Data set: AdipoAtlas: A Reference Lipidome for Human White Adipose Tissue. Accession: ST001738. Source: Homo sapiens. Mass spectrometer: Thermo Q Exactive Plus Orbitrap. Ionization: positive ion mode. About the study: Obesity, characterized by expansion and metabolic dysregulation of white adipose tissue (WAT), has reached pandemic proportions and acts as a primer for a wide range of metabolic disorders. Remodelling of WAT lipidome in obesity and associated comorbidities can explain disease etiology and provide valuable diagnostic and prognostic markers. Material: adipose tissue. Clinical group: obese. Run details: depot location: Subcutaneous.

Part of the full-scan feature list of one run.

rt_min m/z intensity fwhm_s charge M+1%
4.61 352.246 9.7e5 11 - -
4.61 410.347 9.0e5 17 - -
4.61 311.241 9.0e5 10 - -
4.61 107.050 8.7e5 10 - -
4.65 310.238 4.6e6 10 - -
4.65 237.148 5.1e5 10 - -
4.65 366.321 8.3e5 18 1 20
4.65 600.395 5.1e5 10 2 58
4.66 494.324 7.4e5 17 - -
4.66 454.374 7.4e5 18 - -
4.68 125.986 1.4e6 50 - -
4.71 556.369 1.5e6 12 1 22
4.71 578.382 9.7e5 11 2 67
4.72 534.356 2.3e6 12 2 57
4.73 556.871 9.0e5 12 - -
4.75 512.343 3.4e6 13 2 56
4.76 329.211 1.5e6 9 - -
4.78 490.330 5.1e6 12 2 56
4.79 468.317 5.8e6 12 2 49
4.79 446.805 2.5e6 12 2 27
4.81 269.190 7.0e5 10 1 21
4.82 446.303 5.2e6 12 1 13
4.82 146.980 3.5e6 3 - -
4.82 830.546 2.0e6 12 1 44
4.82 874.573 1.2e6 11 1 42
4.82 918.599 6.5e5 10 - -
4.82 341.211 5.9e5 9 1 23
4.82 536.372 5.0e5 11 1 32
4.83 383.070 6.8e5 10 - -
4.84 301.216 2.1e6 9 1 22
4.84 402.277 1.2e6 10 1 14
4.84 514.359 1.0e6 9 2 57
4.84 441.329 6.0e5 13 2 45
4.85 424.290 3.4e6 12 2 45
4.85 172.115 8.0e5 11 1 12
4.85 118.065 2.1e6 39 - -
4.85 214.084 8.6e5 12 - -
4.85 463.342 5.5e5 12 2 42
4.86 402.779 6.1e5 9 2 27
4.87 141.000 3.0e6 4 - -
4.87 786.520 2.5e6 11 1 39
4.87 492.345 1.8e6 10 2 52
4.87 159.030 6.2e5 73 - -
4.88 214.084 9.7e5 12 - -
4.89 742.494 2.7e6 11 1 41
4.91 470.332 2.7e6 11 2 50
4.91 698.468 2.4e6 11 1 38
4.91 654.442 1.9e6 11 1 42
4.91 566.390 7.7e5 11 - -
4.91 419.316 6.4e5 13 2 48
4.91 878.604 5.6e5 7 - -
4.91 384.242 5.6e5 12 1 22
4.92 448.319 3.3e6 11 2 51
4.93 118.065 2.1e6 5 - -
4.93 403.238 5.3e5 17 1 39
4.94 610.416 1.5e6 10 1 32
4.94 834.578 1.0e6 9 1 46
4.96 199.189 1.5e6 115 - -
4.96 452.229 5.5e5 11 - -
4.97 426.306 3.5e6 11 2 44
4.97 404.293 2.0e6 11 - -
4.97 103.956 1.2e6 11 - -
4.97 584.400 9.1e5 11 1 33
4.97 628.426 6.1e5 9 1 30
4.98 746.525 2.7e6 11 1 43
4.98 790.551 1.8e6 11 1 42
4.99 118.065 2.0e6 2 - -
5.00 404.795 9.5e5 11 - -
5.00 338.245 5.1e5 9 - -
5.02 214.084 8.5e5 12 - -
5.03 332.331 4.8e6 11 1 26
5.03 702.499 3.6e6 10 1 39
5.03 544.340 2.2e6 12 1 30
5.03 540.374 1.2e6 11 1 36
5.04 496.348 1.0e6 10 - -
5.04 600.468 5.2e5 13 - -
5.04 658.473 3.6e6 11 - -
5.04 452.322 2.4e6 10 - -
5.07 408.295 1.8e6 11 1 22
5.07 659.477 1.2e6 10 1 25
5.07 364.269 8.7e5 10 1 21
5.08 214.085 7.6e5 5 - -
5.09 369.225 6.4e5 10 1 23
5.09 453.325 5.4e5 10 1 18
5.10 556.442 6.5e5 15 1 31
5.10 614.447 4.0e6 11 1 30
5.10 424.342 6.3e5 12 - -
5.11 512.416 6.8e5 19 - -
5.12 118.065 2.1e6 9 - -
5.13 316.285 5.4e5 11 1 25
5.14 570.421 4.2e6 11 1 36
5.14 372.274 1.1e6 10 - -
5.16 146.980 3.9e6 20 - -
5.16 403.232 2.8e6 9 - -
5.16 425.214 1.8e6 10 1 21
5.16 468.390 7.8e5 22 - -
5.16 448.290 6.0e5 9 1 28
5.17 214.084 9.9e5 7 - -
5.17 329.159 5.1e5 10 - -
5.19 404.236 5.6e5 10 - -
5.20 214.095 9.4e5 46 - -
5.21 219.174 5.0e6 10 1 16
5.22 146.980 3.9e6 5 - -
5.22 520.340 3.4e6 13 1 27
5.22 104.107 1.9e6 19 1 6
5.22 424.363 8.5e5 22 - -
5.22 678.478 7.7e5 14 1 38
5.22 722.504 5.2e5 13 - -
5.24 395.320 2.6e6 10 1 11
5.24 226.951 1.1e6 140 - -
5.26 214.085 7.8e5 8 - -
5.27 333.263 4.9e6 10 - -
5.27 377.290 2.7e6 10 1 22
5.27 125.986 1.3e6 45 - -
5.27 634.452 1.2e6 12 1 30
5.27 591.430 5.1e5 12 - -
5.28 146.980 4.1e6 2 - -
5.28 378.321 8.5e5 9 - -
5.28 358.259 6.8e5 9 - -
5.29 312.223 9.3e5 10 - -
5.29 118.065 2.3e6 62 - -
5.29 590.426 1.4e6 13 - -
5.29 355.245 1.1e6 9 - -
5.29 334.267 9.1e5 9 - -
5.30 228.204 1.1e6 11 1 7
5.30 336.311 5.1e5 23 - -
5.31 311.219 5.7e6 10 - -
5.31 334.295 7.7e5 10 1 23
5.31 327.193 6.5e5 10 1 17
5.32 306.264 2.6e6 10 - -
5.32 275.258 5.2e5 26 - -
5.33 546.400 1.8e6 12 1 37
5.33 272.258 9.1e5 11 1 20
5.34 380.337 6.7e5 29 - -
5.35 228.232 6.1e5 13 - -
5.36 324.253 1.5e6 9 1 23
5.37 502.374 1.8e6 13 1 32
5.39 214.084 1.1e6 12 - -
5.42 458.347 2.0e6 12 1 28
5.42 271.206 9.4e5 9 1 21
5.42 612.402 5.1e5 18 1 32
5.42 278.269 8.1e5 10 1 18
5.43 583.386 8.1e5 20 - -
5.45 261.242 1.9e6 10 1 17
5.45 597.727 6.8e5 16 1 23
5.46 370.295 1.9e6 12 - -
5.46 414.321 1.8e6 12 1 26
5.47 372.274 1.8e6 10 1 21
5.48 326.269 1.0e6 13 1 24
5.48 214.095 9.6e5 24 - -
5.49 172.097 1.0e6 10 1 9
5.49 394.256 5.6e5 9 1 22
5.50 214.084 9.8e5 9 - -
5.50 598.061 5.2e5 20 3 80
5.52 583.052 8.5e5 19 1 23
5.53 569.045 5.1e5 21 - -
5.55 568.376 1.2e6 19 1 18
5.55 799.521 6.6e5 18 - -
5.57 553.701 1.2e6 22 3 83
5.57 800.022 6.0e5 15 - -
5.58 755.494 1.4e6 21 2 76
5.58 539.025 1.3e6 17 3 76
5.58 777.508 1.0e6 19 2 77
5.58 568.711 9.9e5 21 - -
5.59 146.980 4.1e6 20 - -
5.59 733.481 1.6e6 22 1 43
5.61 351.270 6.3e5 10 - -
5.61 524.685 7.8e5 22 - -
5.62 310.274 3.0e6 10 - -
5.62 733.983 1.3e6 20 - -
5.64 103.956 1.3e6 70 - -
5.64 214.084 9.2e5 9 - -
5.64 328.285 6.3e5 10 - -
5.65 146.980 4.0e6 19 - -
5.65 141.000 3.4e6 67 - -
5.65 350.266 2.8e6 10 - -
5.65 311.277 6.6e5 9 - -
5.65 539.694 5.0e5 19 - -
5.67 524.350 8.8e5 21 - -
5.68 689.455 2.0e6 21 1 29
5.68 711.468 1.9e6 22 2 73
5.68 667.442 1.8e6 21 - -
5.68 284.331 5.0e5 12 1 22
5.70 214.094 8.3e5 23 1 11
5.71 645.429 1.7e6 22 - -
5.72 689.957 1.3e6 22 2 45
5.72 509.675 6.3e5 17 - -
5.73 554.390 6.7e5 9 1 34
5.74 326.378 2.7e6 10 1 24
5.74 623.416 1.3e6 22 - -
5.74 667.944 1.2e6 20 2 42
5.75 228.232 9.0e5 10 1 16
5.76 645.931 1.1e6 21 2 41
5.76 303.232 5.6e5 12 - -
5.77 623.918 8.8e5 21 2 52
5.80 510.364 1.1e6 9 1 29
5.81 304.300 4.2e6 11 - -
5.81 102.092 3.1e6 91 - -
5.81 601.403 1.1e6 21 2 64
5.81 579.390 8.9e5 20 1 25
